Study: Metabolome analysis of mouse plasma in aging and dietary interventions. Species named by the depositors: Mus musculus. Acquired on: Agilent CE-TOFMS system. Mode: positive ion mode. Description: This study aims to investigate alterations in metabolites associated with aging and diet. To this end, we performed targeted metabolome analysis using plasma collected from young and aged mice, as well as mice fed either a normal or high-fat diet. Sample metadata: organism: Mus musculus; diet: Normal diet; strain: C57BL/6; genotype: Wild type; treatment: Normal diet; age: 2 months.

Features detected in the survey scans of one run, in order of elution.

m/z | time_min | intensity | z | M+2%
66.889 | 32.07 | 3.3e3 | - | -
64.020 | 32.07 | 2.8e3 | - | -
66.512 | 32.08 | 4.9e3 | - | -
83.150 | 32.08 | 2.5e3 | - | -
116.996 | 32.11 | 5.6e3 | - | -
135.023 | 32.11 | 3.5e3 | - | -
67.025 | 32.11 | 3.1e3 | - | -
84.959 | 32.11 | 2.3e3 | - | -
153.035 | 32.13 | 7.3e3 | - | -
66.441 | 32.13 | 5.5e3 | - | -
87.081 | 32.13 | 2.6e3 | - | -
66.597 | 32.15 | 4.6e3 | - | -
64.016 | 32.19 | 3.2e3 | - | -
84.962 | 32.21 | 2.8e3 | - | -
93.051 | 32.22 | 3.9e3 | - | -
152.130 | 32.22 | 3.0e3 | - | -
107.073 | 32.23 | 3.4e3 | - | -
153.031 | 32.24 | 7.4e3 | - | -
165.063 | 32.26 | 6.9e3 | - | -
116.997 | 32.26 | 5.2e3 | - | -
66.691 | 32.26 | 4.1e3 | - | -
135.023 | 32.27 | 3.6e3 | - | -
164.985 | 32.27 | 2.3e3 | - | -
66.582 | 32.32 | 4.8e3 | - | -
66.644 | 32.32 | 4.3e3 | - | -
66.024 | 32.33 | 8.7e3 | - | -
66.898 | 32.33 | 3.4e3 | - | -
93.053 | 32.33 | 3.0e3 | - | -
87.081 | 32.33 | 2.4e3 | - | -
97.170 | 32.34 | 7.6e3 | - | -
385.298 | 32.34 | 2.4e3 | - | -
107.069 | 32.35 | 3.8e3 | - | -
203.078 | 32.35 | 2.5e3 | - | -
429.319 | 32.36 | 2.2e3 | - | -
67.474 | 32.36 | 2.2e3 | - | -
66.029 | 32.37 | 8.6e3 | - | -
67.200 | 32.37 | 3.1e3 | - | -
66.230 | 32.38 | 8.1e3 | - | -
107.072 | 32.38 | 3.5e3 | - | -
197.229 | 32.38 | 2.3e3 | - | -
162.991 | 32.39 | 4.7e3 | - | -
165.015 | 32.39 | 2.7e3 | - | -
68.076 | 32.39 | 2.7e3 | - | -
267.228 | 32.39 | 2.3e3 | - | -
116.991 | 32.41 | 6.2e3 | - | -
135.028 | 32.41 | 3.6e3 | - | -
121.006 | 32.41 | 2.2e3 | - | -
66.592 | 32.42 | 4.8e3 | - | -
66.860 | 32.42 | 3.4e3 | - | -
83.149 | 32.42 | 2.5e3 | - | -
68.019 | 32.43 | 4.2e3 | - | -
66.983 | 32.44 | 3.1e3 | - | -
51.106 | 32.48 | 2.4e3 | - | -
66.254 | 32.49 | 7.5e3 | - | -
66.465 | 32.49 | 5.3e3 | - | -
67.323 | 32.49 | 2.7e3 | - | -
66.230 | 32.55 | 7.9e3 | - | -
267.234 | 32.55 | 2.5e3 | - | -
129.033 | 32.57 | 7.4e3 | - | -
425.220 | 32.57 | 6.7e3 | - | -
68.021 | 32.59 | 4.1e3 | - | -
457.346 | 32.61 | 2.4e3 | - | -
66.249 | 32.63 | 7.9e3 | - | -
87.083 | 32.63 | 2.5e3 | - | -
162.995 | 32.65 | 4.2e3 | - | -
66.446 | 32.66 | 5.3e3 | - | -
135.028 | 32.66 | 3.2e3 | - | -
97.171 | 32.68 | 3.7e3 | - | -
107.073 | 32.68 | 3.4e3 | - | -
93.049 | 32.68 | 3.3e3 | - | -
165.008 | 32.68 | 2.6e3 | - | -
197.229 | 32.68 | 2.2e3 | - | -
64.019 | 32.69 | 2.8e3 | - | -
66.691 | 32.72 | 4.1e3 | - | -
67.479 | 32.72 | 2.2e3 | - | -
162.991 | 32.73 | 4.0e3 | - | -
161.054 | 32.75 | 2.8e3 | - | -
297.239 | 32.77 | 2.8e3 | - | -
297.245 | 32.78 | 2.5e3 | - | -
68.021 | 32.81 | 4.1e3 | - | -
165.059 | 32.82 | 6.6e3 | - | -
107.069 | 32.82 | 4.0e3 | - | -
87.081 | 32.82 | 2.6e3 | - | -
153.035 | 32.83 | 7.0e3 | - | -
64.016 | 32.83 | 3.3e3 | - | -
66.399 | 32.84 | 5.7e3 | - | -
107.073 | 32.85 | 3.2e3 | - | -
83.149 | 32.85 | 2.6e3 | - | -
182.033 | 32.86 | 3.5e3 | - | -
68.016 | 32.88 | 4.2e3 | - | -
153.031 | 32.89 | 7.4e3 | - | -
425.213 | 32.92 | 6.9e3 | - | -
67.295 | 32.92 | 2.7e3 | - | -
135.028 | 32.96 | 3.0e3 | - | -
165.015 | 32.96 | 2.4e3 | - | -
162.991 | 32.97 | 4.2e3 | - | -
66.024 | 32.98 | 8.9e3 | - | -
68.021 | 32.98 | 4.0e3 | - | -
297.245 | 32.98 | 2.6e3 | - | -
425.219 | 32.99 | 6.9e3 | - | -
66.841 | 32.99 | 3.5e3 | - | -
97.172 | 33.01 | 8.0e3 | - | -
97.211 | 33.01 | 4.9e3 | - | -
161.054 | 33.01 | 2.9e3 | - | -
83.149 | 33.01 | 2.6e3 | - | -
129.033 | 33.02 | 7.4e3 | - | -
66.286 | 33.02 | 7.3e3 | - | -
267.235 | 33.02 | 2.2e3 | - | -
311.261 | 33.03 | 4.0e3 | - | -
66.804 | 33.03 | 3.6e3 | - | -
153.035 | 33.05 | 6.9e3 | - | -
67.266 | 33.05 | 2.9e3 | - | -
107.069 | 33.06 | 3.6e3 | - | -
165.015 | 33.08 | 2.7e3 | - | -
84.959 | 33.11 | 2.3e3 | - | -
66.775 | 33.15 | 3.9e3 | - | -
66.955 | 33.15 | 3.3e3 | - | -
64.019 | 33.19 | 3.2e3 | - | -
67.314 | 33.19 | 2.7e3 | - | -
68.024 | 33.21 | 3.9e3 | - | -
67.030 | 33.21 | 2.9e3 | - | -
101.009 | 33.21 | 2.6e3 | - | -
203.078 | 33.25 | 2.8e3 | - | -
68.076 | 33.25 | 2.8e3 | - | -
64.909 | 33.25 | 2.2e3 | - | -
93.050 | 33.26 | 3.7e3 | - | -
142.030 | 33.26 | 2.4e3 | - | -
67.456 | 33.27 | 2.3e3 | - | -
161.059 | 33.28 | 3.2e3 | - | -
67.138 | 33.29 | 4.0e3 | - | -
107.073 | 33.31 | 3.6e3 | - | -
137.032 | 33.32 | 2.4e3 | - | -
135.028 | 33.34 | 3.7e3 | - | -
531.390 | 33.34 | 2.2e3 | - | -
165.063 | 33.35 | 6.7e3 | - | -
87.080 | 33.35 | 2.6e3 | - | -
116.986 | 33.36 | 5.1e3 | - | -
93.053 | 33.36 | 3.1e3 | - | -
64.019 | 33.37 | 2.8e3 | - | -
197.229 | 33.37 | 2.3e3 | - | -
97.172 | 33.38 | 3.7e3 | - | -
66.310 | 33.41 | 6.7e3 | - | -
162.996 | 33.41 | 3.6e3 | - | -
68.021 | 33.42 | 4.2e3 | - | -
107.073 | 33.42 | 3.3e3 | - | -
162.991 | 33.43 | 4.0e3 | - | -
68.076 | 33.43 | 2.6e3 | - | -
425.213 | 33.44 | 6.4e3 | - | -
64.016 | 33.44 | 3.0e3 | - | -
51.106 | 33.45 | 2.4e3 | - | -
67.219 | 33.46 | 3.1e3 | - | -
429.319 | 33.46 | 2.2e3 | - | -
66.681 | 33.48 | 4.2e3 | - | -
267.229 | 33.48 | 2.3e3 | - | -
66.785 | 33.52 | 3.8e3 | - | -
67.238 | 33.52 | 2.8e3 | - | -
116.986 | 33.53 | 5.4e3 | - | -
425.219 | 33.55 | 6.4e3 | - | -
66.366 | 33.56 | 6.3e3 | - | -
117.006 | 33.57 | 3.1e3 | - | -
531.383 | 33.57 | 2.2e3 | - | -
153.031 | 33.58 | 7.7e3 | - | -
66.531 | 33.58 | 5.3e3 | - | -
66.898 | 33.58 | 3.5e3 | - | -
87.080 | 33.59 | 2.6e3 | - | -
84.962 | 33.61 | 2.7e3 | - | -
66.573 | 33.62 | 4.8e3 | - | -
66.606 | 33.62 | 4.6e3 | - | -
68.076 | 33.62 | 2.5e3 | - | -
66.361 | 33.63 | 6.4e3 | - | -
116.996 | 33.66 | 5.4e3 | - | -
182.033 | 33.67 | 3.2e3 | - | -
97.171 | 33.68 | 5.4e3 | - | -
83.149 | 33.68 | 2.9e3 | - | -
84.077 | 33.68 | 2.6e3 | - | -
67.380 | 33.68 | 2.4e3 | - | -
64.905 | 33.69 | 2.3e3 | - | -
51.106 | 33.69 | 2.2e3 | - | -
67.257 | 33.71 | 2.7e3 | - | -
67.456 | 33.71 | 2.3e3 | - | -
67.026 | 33.72 | 3.1e3 | - | -
67.002 | 33.72 | 3.1e3 | - | -
135.028 | 33.73 | 3.3e3 | - | -
66.390 | 33.74 | 5.9e3 | - | -
66.503 | 33.74 | 5.1e3 | - | -
162.996 | 33.75 | 4.0e3 | - | -
101.013 | 33.75 | 2.6e3 | - | -
107.069 | 33.76 | 3.7e3 | - | -
101.009 | 33.77 | 2.3e3 | - | -
182.038 | 33.79 | 2.9e3 | - | -
297.245 | 33.83 | 2.6e3 | - | -
153.036 | 33.84 | 7.3e3 | - | -
66.658 | 33.84 | 4.4e3 | - | -
97.171 | 33.84 | 3.6e3 | - | -
297.239 | 33.84 | 2.9e3 | - | -
267.235 | 33.84 | 2.3e3 | - | -
66.823 | 33.85 | 3.7e3 | - | -
66.794 | 33.85 | 3.6e3 | - | -
93.050 | 33.85 | 3.5e3 | - | -
425.213 | 33.86 | 6.4e3 | - | -
